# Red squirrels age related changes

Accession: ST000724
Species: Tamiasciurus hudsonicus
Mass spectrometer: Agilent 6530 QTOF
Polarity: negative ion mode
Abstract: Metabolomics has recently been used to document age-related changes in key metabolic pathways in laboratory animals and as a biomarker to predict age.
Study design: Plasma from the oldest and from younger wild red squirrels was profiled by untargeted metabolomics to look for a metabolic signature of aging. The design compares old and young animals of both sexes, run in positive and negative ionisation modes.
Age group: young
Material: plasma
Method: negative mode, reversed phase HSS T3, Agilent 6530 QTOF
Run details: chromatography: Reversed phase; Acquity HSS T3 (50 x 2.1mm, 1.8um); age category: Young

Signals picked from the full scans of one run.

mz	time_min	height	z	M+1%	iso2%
734.423	22.74	4.4e3	-	-	-
476.188	22.74	4.4e3	1	44	17
967.635	22.74	4.2e3	-	-	-
735.424	22.74	3.6e3	-	-	-
969.644	22.74	3.5e3	-	-	-
659.506	22.74	3.4e3	1	46	-
627.439	22.74	3.2e3	-	-	-
654.453	22.74	2.6e3	-	-	-
942.651	22.74	2.3e3	-	-	-
452.318	22.74	1.7e3	-	-	-
956.691	22.74	1.7e3	-	-	-
627.326	22.74	1.6e3	-	-	-
628.324	22.74	1.5e3	-	-	-
490.164	22.74	1.4e3	-	-	-
401.291	22.74	7.6e3	1	21	10
943.635	22.74	6.8e3	1	73	84
870.584	22.74	6.6e3	1	51	17
403.159	22.74	6.3e3	1	37	-
711.421	22.74	5.5e3	-	-	-
363.206	22.74	5.5e3	1	30	-
690.400	22.74	5.2e3	1	48	-
685.402	22.74	3.2e3	-	-	-
697.435	22.74	2.1e3	-	-	-
724.404	22.74	2.1e3	-	-	-
860.544	22.74	1.9e3	-	-	-
603.435	22.74	1.9e3	-	-	-
938.581	22.74	1.8e3	-	-	-
947.638	22.74	1.3e3	-	-	-
917.628	22.74	1.2e3	-	-	-
667.404	22.75	6.4e3	-	-	-
422.134	22.75	4.3e3	-	-	-
650.516	22.75	3.7e3	-	-	-
420.320	22.75	2.9e3	-	-	-
321.179	22.75	2.9e3	-	-	-
275.169	22.75	2.3e3	-	-	-
852.605	22.75	2.3e3	-	-	-
441.299	22.75	2.2e3	1	37	-
439.276	22.75	2.0e3	-	-	-
907.675	22.75	2.0e3	1	61	-
732.431	22.75	1.7e3	1	62	-
487.310	22.75	1.6e3	-	-	-
990.681	22.75	1.5e3	-	-	-
683.399	22.75	1.5e3	-	-	-
425.158	22.75	1.4e3	-	-	-
456.324	22.75	1.3e3	-	-	-
355.230	22.75	1.3e3	-	-	-
725.579	22.75	1.2e3	1	66	-
666.395	22.76	7.8e3	-	-	-
661.399	22.76	6.2e3	-	-	-
883.677	22.76	5.6e3	1	61	-
700.401	22.76	4.8e3	1	66	32
466.167	22.76	4.4e3	1	40	-
440.079	22.76	4.0e3	-	-	-
560.475	22.76	3.7e3	-	-	-
442.073	22.76	3.4e3	-	-	-
442.157	22.76	3.0e3	1	44	-
436.124	22.76	3.0e3	-	-	-
639.413	22.76	2.8e3	-	-	-
717.434	22.76	2.8e3	1	62	-
459.291	22.76	2.6e3	-	-	-
153.868	22.76	2.6e3	-	-	-
179.056	22.76	2.2e3	-	-	-
433.171	22.76	2.0e3	1	44	-
682.391	22.76	1.8e3	-	-	-
380.270	22.76	1.7e3	-	-	-
963.624	22.76	1.6e3	-	-	-
672.429	22.76	1.5e3	-	-	-
754.408	22.76	1.4e3	-	-	-
684.420	22.76	1.3e3	-	-	-
131.046	22.76	1.3e3	-	-	-
450.184	22.76	1.2e3	-	-	-
387.254	22.77	6.1e3	1	34	-
662.388	22.77	4.7e3	-	-	-
658.391	22.77	4.2e3	-	-	-
663.394	22.77	4.1e3	1	57	-
409.189	22.77	3.7e3	-	-	-
694.429	22.77	3.5e3	1	62	-
708.434	22.77	3.2e3	-	-	-
659.395	22.77	2.9e3	1	50	-
397.224	22.77	2.3e3	-	-	-
951.661	22.77	2.1e3	1	82	-
652.367	22.77	1.9e3	-	-	-
377.167	22.77	1.7e3	-	-	-
293.182	22.77	1.4e3	-	-	-
888.559	22.77	1.4e3	-	-	-
597.161	22.77	1.3e3	-	-	-
584.352	22.78	6.4e3	1	36	38
483.195	22.78	2.5e3	-	-	-
475.321	22.78	2.5e3	-	-	-
709.436	22.78	2.4e3	-	-	-
407.105	22.78	2.3e3	-	-	-
653.368	22.78	2.3e3	-	-	-
394.182	22.78	1.9e3	-	-	-
707.407	22.78	1.2e3	-	-	-
429.165	22.79	2.0e3	-	-	-
637.368	22.79	1.6e3	-	-	-
409.102	22.79	1.5e3	-	-	-
427.164	22.79	5.4e3	-	-	-
417.137	22.79	3.0e3	-	-	-
399.326	22.79	3.0e3	-	-	-
419.135	22.79	2.1e3	-	-	-
816.611	22.79	1.9e3	1	61	-
428.172	22.79	1.6e3	-	-	-
443.316	22.80	7.7e3	1	31	-
408.161	22.80	4.4e3	-	-	-
335.219	22.80	3.5e3	-	-	-
674.422	22.80	3.5e3	-	-	-
341.271	22.80	2.9e3	-	-	-
455.315	22.80	2.8e3	-	-	-
313.238	22.80	1.8e3	-	-	-
367.159	22.80	1.6e3	-	-	-
457.143	22.80	1.3e3	-	-	-
440.187	22.81	2.4e3	-	-	-
925.630	22.81	2.1e3	1	80	-
614.521	22.81	2.0e3	-	-	-
599.506	22.81	1.9e3	1	58	-
566.349	22.81	1.8e3	-	-	-
409.330	22.81	1.7e3	-	-	-
396.160	22.81	1.5e3	-	-	-
541.457	22.81	1.5e3	-	-	-
531.428	22.82	4.4e3	1	41	41
627.408	22.82	3.8e3	-	-	-
163.899	22.82	2.4e3	-	-	-
102.945	22.82	1.6e3	-	-	-
628.403	22.82	1.6e3	-	-	-
355.319	22.82	1.6e3	-	-	-
552.367	22.83	6.3e3	1	33	-
532.302	22.83	4.9e3	-	-	-
421.329	22.83	2.7e3	1	35	-
522.271	22.83	2.2e3	-	-	-
542.337	22.83	1.4e3	1	45	-
540.331	22.84	2.0e3	-	-	-
192.927	22.84	1.5e3	-	-	-
119.909	22.84	1.5e3	-	-	-
564.240	22.84	1.5e3	-	-	-
591.457	22.84	1.2e3	-	-	-
529.275	22.84	1.2e3	-	-	-
299.259	22.84	6.7e3	-	-	-
650.368	22.84	5.8e3	-	-	-
508.274	22.84	2.8e3	-	-	-
640.336	22.84	2.2e3	-	-	-
468.319	22.84	2.2e3	-	-	-
982.710	22.84	1.8e3	1	70	-
535.301	22.84	1.7e3	-	-	-
327.254	22.84	1.6e3	-	-	-
173.958	22.84	1.5e3	-	-	-
586.262	22.84	1.5e3	-	-	-
575.344	22.84	1.3e3	-	-	-
231.931	22.84	1.3e3	-	-	-
494.327	22.85	3.3e3	-	-	-
283.264	22.85	2.3e3	-	-	-
102.953	22.85	1.5e3	-	-	-
369.241	22.88	6.2e3	-	-	-
652.405	22.88	5.3e3	-	-	-
848.655	22.88	4.2e3	1	80	-
670.428	22.88	4.0e3	-	-	-
663.414	22.88	3.7e3	1	43	-
653.400	22.88	3.5e3	-	-	-
544.354	22.88	2.8e3	-	-	-
637.517	22.88	2.8e3	-	-	-
652.537	22.88	2.5e3	-	-	-
622.376	22.88	2.0e3	1	44	-
401.166	22.88	1.8e3	-	-	-
737.417	22.88	1.8e3	-	-	-
636.416	22.88	1.7e3	-	-	-
431.192	22.88	1.7e3	-	-	-
832.598	22.88	1.6e3	-	-	-
386.190	22.88	1.6e3	-	-	-
891.617	22.88	1.5e3	-	-	-
624.431	22.88	1.4e3	-	-	-
659.402	22.88	1.4e3	-	-	-
524.292	22.88	1.4e3	-	-	-
459.345	22.88	1.3e3	-	-	-
423.150	22.88	1.3e3	-	-	-
339.149	22.88	1.3e3	-	-	-
493.340	22.88	1.2e3	-	-	-
731.402	22.88	1.2e3	-	-	-
644.411	22.89	7.1e3	1	55	21
134.892	22.89	6.2e3	-	-	-
607.461	22.89	5.9e3	1	44	26
823.632	22.89	5.8e3	1	60	52
669.426	22.89	5.3e3	-	-	-
418.158	22.89	5.2e3	1	31	45
613.399	22.89	5.0e3	1	46	54
405.172	22.89	4.7e3	1	38	-
688.436	22.89	4.7e3	1	63	-
534.319	22.89	4.7e3	-	-	-
442.168	22.89	4.6e3	-	-	-
684.443	22.89	4.4e3	1	62	36
811.676	22.89	4.2e3	1	68	-
873.644	22.89	4.1e3	1	57	-
483.296	22.89	3.8e3	-	-	-
363.207	22.89	3.8e3	-	-	-
610.393	22.89	3.8e3	-	-	-
764.614	22.89	3.6e3	-	-	-
479.373	22.89	3.6e3	-	-	-
416.079	22.89	3.4e3	-	-	-
400.158	22.89	3.4e3	-	-	-
432.141	22.89	3.3e3	-	-	-
515.353	22.89	3.2e3	-	-	-
418.072	22.89	3.1e3	-	-	-
611.397	22.89	3.0e3	-	-	-
412.125	22.89	2.9e3	-	-	-
722.435	22.89	2.8e3	1	45	56
372.143	22.89	2.7e3	-	-	-
132.939	22.89	2.6e3	-	-	-
592.407	22.89	2.4e3	-	-	-
805.659	22.89	2.4e3	1	62	-
726.395	22.89	2.4e3	1	60	90
863.580	22.89	2.3e3	-	-	-
153.868	22.89	2.3e3	-	-	-
353.180	22.89	2.3e3	-	-	-
628.395	22.89	2.1e3	-	-	-
450.164	22.89	2.0e3	-	-	-
481.331	22.89	2.0e3	1	38	-
409.168	22.89	1.9e3	-	-	-
390.130	22.89	1.8e3	-	-	-
898.665	22.89	1.7e3	1	74	-
383.171	22.89	1.7e3	-	-	-
155.866	22.89	1.7e3	-	-	-
117.929	22.89	1.7e3	-	-	-
517.352	22.89	1.6e3	-	-	-
464.183	22.89	1.5e3	-	-	-
681.390	22.89	1.5e3	-	-	-
469.330	22.89	1.5e3	-	-	-
706.414	22.89	1.4e3	1	71	-
414.204	22.89	1.3e3	-	-	-
923.664	22.89	1.3e3	-	-	-
719.439	22.89	1.3e3	-	-	-
720.428	22.89	1.3e3	-	-	-
488.162	22.89	1.2e3	-	-	-
665.422	22.89	1.2e3	-	-	-
692.421	22.89	1.2e3	-	-	-
702.416	22.89	1.2e3	-	-	-
668.411	22.89	4.1e3	-	-	-
712.432	22.89	3.1e3	1	68	-
128.949	22.89	2.7e3	-	-	-
338.155	22.89	2.6e3	-	-	-
581.365	22.89	2.4e3	-	-	-
947.650	22.89	1.7e3	-	-	-
321.193	22.89	1.5e3	-	-	-
737.426	22.89	1.5e3	-	-	-
732.433	22.89	1.3e3	-	-	-
734.454	22.89	1.2e3	-	-	-
599.359	22.90	5.3e3	1	46	-
383.105	22.90	2.7e3	-	-	-
430.185	22.90	2.1e3	-	-	-
449.166	22.90	2.0e3	-	-	-
604.371	22.90	1.2e3	-	-	-
459.196	22.91	2.9e3	-	-	-
437.327	22.91	2.2e3	-	-	-
443.164	22.91	1.8e3	-	-	-
445.203	22.91	1.7e3	-	-	-
385.103	22.91	1.7e3	-	-	-
696.439	22.91	1.2e3	1	72	-
403.164	22.92	6.8e3	-	-	-
607.390	22.92	6.0e3	-	-	-
384.162	22.92	5.7e3	-	-	-
393.136	22.92	3.9e3	-	-	-
453.178	22.92	2.3e3	-	-	-
473.155	22.92	1.2e3	-	-	-
880.593	22.93	2.5e3	1	67	-
478.200	22.93	1.5e3	-	-	-
579.348	22.94	2.0e3	-	-	-
580.362	22.94	1.2e3	-	-	-
98.939	22.94	2.0e3	-	-	-
609.472	22.94	1.8e3	-	-	-
605.376	22.95	2.9e3	1	38	-
714.438	22.95	1.8e3	-	-	-
677.466	22.95	1.3e3	-	-	-
444.174	22.96	7.0e3	-	-	-
665.430	22.96	6.5e3	1	41	47
407.193	22.96	5.8e3	-	-	-
721.460	22.96	5.3e3	1	47	-
438.141	22.96	4.9e3	-	-	-
957.709	22.96	4.8e3	1	63	-
704.429	22.96	4.8e3	1	70	27
458.154	22.96	4.4e3	1	39	43
468.182	22.96	4.2e3	-	-	-
643.443	22.96	4.1e3	-	-	-
711.451	22.96	4.1e3	1	47	32
710.460	22.96	4.1e3	-	-	-
407.122	22.96	3.2e3	-	-	-
883.705	22.96	3.2e3	1	70	-
752.407	22.96	3.2e3	1	49	76
473.361	22.96	3.1e3	1	35	-
715.443	22.96	3.0e3	1	51	-
644.439	22.96	3.0e3	-	-	-
379.176	22.96	2.8e3	-	-	-
305.179	22.96	2.8e3	-	-	-
843.633	22.96	2.8e3	1	42	-
680.427	22.96	2.6e3	1	50	66
416.144	22.96	2.6e3	-	-	-
319.158	22.96	2.5e3	-	-	-
409.181	22.96	2.4e3	-	-	-
613.519	22.96	2.2e3	-	-	-
645.439	22.96	2.2e3	-	-	-
215.032	22.96	2.1e3	-	-	-
502.174	22.96	2.0e3	-	-	-
193.857	22.96	2.0e3	-	-	-
441.250	22.96	1.9e3	-	-	-
504.168	22.96	1.9e3	-	-	-
475.184	22.96	1.8e3	-	-	-
115.921	22.96	1.7e3	-	-	-
615.518	22.96	1.7e3	-	-	-
685.419	22.96	1.7e3	-	-	-
959.694	22.96	1.5e3	-	-	-
102.944	22.96	1.5e3	-	-	-
694.424	22.96	1.5e3	-	-	-
740.514	22.96	1.4e3	1	66	-
686.413	22.96	1.3e3	-	-	-
448.168	22.96	1.3e3	-	-	-
589.447	22.96	1.3e3	1	49	-
440.214	22.96	1.3e3	-	-	-
888.556	22.96	1.3e3	-	-	-
998.681	22.96	1.2e3	-	-	-
733.419	22.96	1.2e3	-	-	-
889.723	22.97	7.9e3	1	63	23
662.423	22.97	5.6e3	-	-	-
926.701	22.97	4.9e3	1	71	24
655.404	22.97	4.3e3	1	39	73
444.088	22.97	4.3e3	-	-	-
397.218	22.97	4.2e3	1	30	-
663.427	22.97	4.2e3	-	-	-
951.691	22.97	3.8e3	1	53	-
426.173	22.97	3.6e3	-	-	-
409.122	22.97	3.6e3	-	-	-
398.161	22.97	3.6e3	-	-	-
748.450	22.97	3.3e3	-	-	-
435.184	22.97	2.8e3	1	34	-
153.868	22.97	2.3e3	-	-	-
325.186	22.97	2.3e3	-	-	-
427.176	22.97	2.3e3	-	-	-
395.273	22.97	2.3e3	-	-	-
994.714	22.97	2.2e3	1	73	32
118.925	22.97	2.2e3	-	-	-
469.179	22.97	1.8e3	-	-	-
969.665	22.97	1.8e3	1	68	72
750.445	22.97	1.7e3	-	-	-
684.420	22.97	1.7e3	-	-	-
380.175	22.97	1.5e3	-	-	-
394.287	22.97	1.5e3	-	-	-
688.456	22.97	1.4e3	-	-	-
676.462	22.97	1.3e3	-	-	-
503.175	22.97	1.3e3	-	-	-
637.431	22.97	1.3e3	-	-	-
727.608	22.97	1.2e3	-	-	-
940.679	22.97	1.2e3	-	-	-
353.197	22.97	1.2e3	-	-	-
850.536	22.97	1.2e3	-	-	-
669.578	22.98	6.0e3	1	43	14
905.827	22.98	5.9e3	1	57	-
832.642	22.98	3.3e3	1	51	-
396.199	22.98	2.2e3	-	-	-
485.210	22.99	2.9e3	-	-	-
508.339	22.99	2.5e3	1	32	-
411.118	22.99	2.4e3	-	-	-
591.455	22.99	1.9e3	-	-	-
586.364	22.99	3.6e3	1	37	48
856.535	22.99	1.3e3	-	-	-
410.177	23.00	6.0e3	-	-	-
419.152	23.00	4.6e3	-	-	-
431.179	23.00	3.6e3	1	36	-
421.149	23.00	3.4e3	-	-	-
479.195	23.00	1.9e3	1	42	38
399.247	23.00	1.9e3	-	-	-
599.186	23.00	1.5e3	-	-	-
547.182	23.00	1.2e3	-	-	-
553.194	23.00	1.2e3	-	-	-
471.348	23.01	5.7e3	1	31	-
533.384	23.01	1.3e3	-	-	-
423.148	23.01	1.2e3	-	-	-
471.161	23.03	1.5e3	-	-	-
449.319	23.03	1.3e3	-	-	-
397.227	23.04	2.0e3	-	-	-
678.451	23.04	1.9e3	1	58	53
474.211	23.04	1.2e3	-	-	-
622.410	23.04	4.3e3	-	-	-
653.435	23.04	1.5e3	-	-	-
486.209	23.04	1.3e3	-	-	-
888.564	23.04	1.2e3	-	-	-
442.203	23.05	6.7e3	-	-	-
417.182	23.05	5.7e3	1	26	-
337.235	23.05	4.6e3	1	22	-
615.537	23.05	4.1e3	1	37	18
409.149	23.05	2.8e3	-	-	-
369.173	23.05	2.1e3	-	-	-
666.451	23.05	2.1e3	1	55	32
388.149	23.05	2.0e3	-	-	-
405.222	23.05	1.8e3	-	-	-
315.254	23.05	1.8e3	-	-	-
432.179	23.05	1.7e3	-	-	-
397.123	23.05	1.3e3	-	-	-
587.193	23.05	1.2e3	-	-	-
834.549	23.06	3.1e3	1	53	23
375.252	23.07	4.0e3	1	31	-
653.554	23.07	2.8e3	1	59	-
426.167	23.07	2.2e3	-	-	-
457.195	23.07	2.1e3	1	39	-
704.465	23.07	1.6e3	-	-	-
